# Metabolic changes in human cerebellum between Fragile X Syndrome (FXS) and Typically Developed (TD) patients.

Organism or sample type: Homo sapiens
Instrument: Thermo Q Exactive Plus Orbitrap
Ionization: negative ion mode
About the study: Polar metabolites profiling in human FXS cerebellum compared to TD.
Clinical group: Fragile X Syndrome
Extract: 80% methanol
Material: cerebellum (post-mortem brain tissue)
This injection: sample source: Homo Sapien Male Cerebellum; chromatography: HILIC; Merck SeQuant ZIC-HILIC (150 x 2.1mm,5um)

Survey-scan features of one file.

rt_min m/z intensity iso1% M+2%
11.58 136.051 9.4e4 - -
11.58 134.035 9.2e4 - -
11.58 157.051 8.7e4 - -
11.58 131.035 8.7e4 - -
11.58 121.051 7.3e4 - -
11.58 118.040 6.6e4 - -
11.58 186.078 6.5e4 - -
11.58 175.062 6.1e4 - -
11.58 105.045 5.7e4 - -
11.58 150.066 5.5e4 - -
11.58 130.040 5.4e4 - -
11.58 162.066 5.4e4 - -
11.58 147.067 5.4e4 - -
11.58 108.019 5.3e4 - -
11.58 189.077 5.2e4 - -
11.58 187.062 5.2e4 - -
11.58 202.073 4.6e4 - -
11.58 110.035 4.5e4 - -
11.58 177.077 4.2e4 - -
11.58 172.062 3.9e4 - -
11.58 168.102 3.0e4 - -
11.58 164.046 3.0e4 - -
11.58 138.066 2.9e4 - -
11.58 146.071 2.8e4 - -
11.58 214.073 2.5e4 - -
11.58 215.906 2.4e4 - -
11.58 213.089 2.4e4 - -
11.58 166.061 2.3e4 - -
11.58 164.082 2.0e4 - -
11.61 138.940 2.4e4 - -
11.61 114.950 2.0e4 - -
11.66 164.954 2.5e4 - -
11.66 220.101 2.2e4 - -
11.68 216.869 4.7e4 - -
11.71 100.984 1.8e5 - -
11.71 116.932 3.0e4 - -
11.71 182.864 2.7e4 - -
11.73 74.992 3.5e4 - -
11.73 138.019 2.0e4 - -
11.75 134.035 7.2e4 - -
11.75 175.062 4.6e4 - -
11.75 162.066 4.2e4 - -
11.75 149.046 4.0e4 - -
11.75 108.019 2.9e4 - -
11.75 166.061 2.8e4 - -
11.75 187.061 2.7e4 - -
11.75 198.078 2.2e4 - -
11.78 101.059 1.3e5 - -
11.78 136.918 5.5e4 - -
11.80 184.967 2.2e4 - -
11.83 152.923 3.4e4 - -
11.83 173.117 3.2e4 - -
11.83 127.039 2.0e4 - -
11.85 90.026 2.3e4 - -
11.85 138.066 2.1e4 - -
11.88 100.984 1.8e5 - -
11.88 156.894 7.3e4 - -
11.88 338.989 4.6e4 - -
11.88 186.078 3.0e4 - -
11.88 189.077 2.5e4 - -
11.88 116.923 2.3e4 - -
11.90 92.928 1.7e5 - -
11.90 136.039 2.1e4 - -
11.92 196.903 2.3e4 - -
11.95 116.931 3.1e4 - -
12.02 164.895 6.9e4 - -
12.04 136.918 4.6e4 - -
12.07 133.065 2.2e4 - -
12.07 174.915 2.0e4 - -
12.09 183.138 2.2e4 - -
12.12 131.034 3.6e4 - -
12.14 145.051 1.2e5 - -
12.14 150.066 5.3e4 - -
12.14 214.898 3.2e4 - -
12.17 156.894 8.3e4 - -
12.17 78.958 7.4e4 - -
12.17 125.034 4.1e4 - -
12.17 149.046 3.4e4 - -
12.17 138.066 3.1e4 - -
12.17 177.077 3.1e4 - -
12.17 110.035 2.8e4 - -
12.17 72.008 2.5e4 - -
12.17 170.996 2.3e4 - -
12.17 170.081 2.1e4 - -
12.17 166.061 2.0e4 - -
12.17 164.954 2.0e4 - -
12.19 196.902 2.1e4 - -
12.21 87.044 1.2e5 - -
12.21 124.000 2.3e4 - -
12.21 139.050 2.0e4 - -
12.21 184.967 2.0e4 - -
12.21 99.044 1.9e4 - -
12.24 175.062 5.1e4 - -
12.24 97.028 3.1e4 - -
12.24 172.062 2.9e4 - -
12.24 169.086 2.8e4 - -
12.24 180.957 2.3e4 - -
12.24 136.039 2.1e4 - -
12.24 144.056 1.9e4 - -
12.26 116.923 2.5e4 - -
12.29 92.928 1.9e5 - -
12.29 100.984 1.9e5 - -
12.29 84.008 1.7e5 - -
12.29 194.876 3.5e4 - -
12.29 182.931 2.8e4 - -
12.31 152.071 2.1e4 - -
12.34 101.059 1.2e5 - -
12.36 118.040 4.8e4 - -
12.36 225.089 2.0e4 - -
12.38 132.056 1.8e5 - -
12.38 131.035 6.0e4 - -
12.38 157.051 6.0e4 - -
12.38 186.078 5.7e4 - -
12.38 107.024 3.9e4 - -
12.38 202.073 3.4e4 - -
12.38 216.089 2.9e4 - -
12.38 187.062 2.9e4 - -
12.38 172.062 2.8e4 - -
12.38 126.030 2.4e4 - -
12.38 184.062 2.4e4 - -
12.38 134.071 2.1e4 - -
12.38 90.026 2.1e4 - -
12.38 133.040 2.0e4 - -
12.38 197.154 1.9e4 - -
12.41 98.023 1.3e5 - -
12.41 147.067 5.1e4 - -
12.41 170.081 2.3e4 - -
12.41 201.113 2.0e4 - -
12.41 118.008 2.0e4 - -
12.41 112.050 1.9e4 - -
12.43 239.871 5.5e4 - -
12.43 256.846 2.2e4 - -
12.46 143.070 1.2e5 - -
12.46 206.163 3.2e4 - -
12.46 200.173 2.6e4 - -
12.48 100.984 1.8e5 - -
12.48 101.060 1.4e5 - -
12.48 131.035 7.7e4 - -
12.48 242.873 6.3e4 - -
12.48 149.046 4.6e4 - -
12.48 263.019 2.8e4 - -
12.48 219.028 2.6e4 - -
12.48 93.008 2.6e4 - -
12.48 100.003 2.6e4 - -
12.48 116.034 2.3e4 - -
12.48 185.090 2.3e4 - -
12.48 151.039 2.1e4 - -
12.50 116.932 2.9e4 - -
12.50 111.044 2.7e4 - -
12.51 285.000 2.2e4 - -
12.53 118.926 1.4e5 - -
12.53 116.923 3.4e4 - -
12.53 110.999 2.5e4 - -
12.53 141.055 1.9e4 - -
12.55 303.011 2.1e4 - -
12.55 127.039 2.1e4 - -
12.58 106.917 2.6e4 - -
12.58 138.019 2.2e4 - -
12.60 148.051 1.5e5 - -
12.60 91.029 1.5e5 - -
12.60 163.062 1.4e5 - -
12.60 136.051 1.3e5 - -
12.60 122.035 1.2e5 - -
12.60 134.035 1.0e5 - -
12.60 92.024 1.0e5 - -
12.60 131.035 1.0e5 - -
12.60 121.051 9.4e4 - -
12.60 82.040 9.2e4 - -
12.60 175.062 9.0e4 - -
12.60 120.056 8.9e4 - -
12.60 130.040 8.5e4 - -
12.60 162.066 8.2e4 - -
12.60 186.078 7.9e4 - -
12.60 189.077 7.9e4 - -
12.60 124.050 7.3e4 - -
12.60 118.040 7.2e4 - -
12.60 107.024 7.1e4 - -
12.60 133.051 6.8e4 - -
12.60 147.067 6.7e4 - -
12.60 107.043 6.7e4 - -
12.60 110.035 6.7e4 - -
12.60 177.077 5.6e4 - -
12.60 108.019 5.1e4 - -
12.60 149.046 5.0e4 - -
12.60 146.071 4.7e4 - -
12.60 125.034 4.5e4 - -
12.60 202.073 3.9e4 - -
12.60 160.051 3.5e4 - -
12.60 119.024 3.4e4 - -
12.60 111.055 3.3e4 - -
12.60 138.066 3.3e4 - -
12.60 139.050 3.1e4 - -
12.60 152.046 3.0e4 - -
12.60 93.008 2.9e4 - -
12.60 133.040 2.9e4 - -
12.60 184.062 2.5e4 - -
12.60 244.875 2.3e4 - -
12.60 126.030 2.2e4 - -
12.60 230.105 2.2e4 - -
12.60 184.967 2.2e4 - -
